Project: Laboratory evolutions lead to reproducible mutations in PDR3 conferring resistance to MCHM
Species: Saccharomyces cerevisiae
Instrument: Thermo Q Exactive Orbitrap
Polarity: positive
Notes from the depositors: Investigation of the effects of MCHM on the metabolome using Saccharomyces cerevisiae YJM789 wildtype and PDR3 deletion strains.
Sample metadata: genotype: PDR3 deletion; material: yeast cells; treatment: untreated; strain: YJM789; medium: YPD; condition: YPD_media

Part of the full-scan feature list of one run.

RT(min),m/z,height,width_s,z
2.30,530.258,3.0e5,3,-
2.30,586.280,2.8e5,5,-
2.30,418.194,2.1e5,4,-
2.30,572.268,2.1e5,6,-
2.30,529.226,1.8e5,3,-
2.30,338.058,1.5e5,8,-
2.30,206.056,1.4e5,9,-
2.30,275.974,9.9e4,9,-
2.30,344.228,6.8e4,6,-
2.31,295.074,1.5e6,4,2
2.31,305.110,7.5e5,3,-
2.31,502.245,7.1e5,5,1
2.31,731.853,5.7e5,3,-
2.31,335.156,3.4e5,4,-
2.31,604.258,3.1e5,2,-
2.31,100.012,8.7e4,12,-
2.31,347.315,7.3e4,9,-
2.32,568.273,1.9e6,4,1
2.32,348.670,1.8e6,3,2
2.32,696.332,1.8e6,4,1
2.32,573.252,1.2e6,3,-
2.32,194.066,8.7e5,4,-
2.32,247.104,8.2e5,4,-
2.32,404.178,8.2e5,3,-
2.32,284.640,7.8e5,4,2
2.32,287.077,5.7e5,3,-
2.32,517.226,5.3e5,7,-
2.32,392.186,3.5e5,2,-
2.32,357.675,3.4e5,3,-
2.32,714.343,2.9e5,3,-
2.32,452.176,2.2e5,3,-
2.32,655.305,2.1e5,3,-
2.32,656.305,1.9e5,3,-
2.32,112.051,1.9e5,11,-
2.32,252.171,1.8e5,3,-
2.32,61.048,1.6e5,7,-
2.32,201.233,1.1e5,5,-
2.32,132.036,8.6e4,7,-
2.32,331.209,8.4e4,6,-
2.32,139.988,7.0e4,5,-
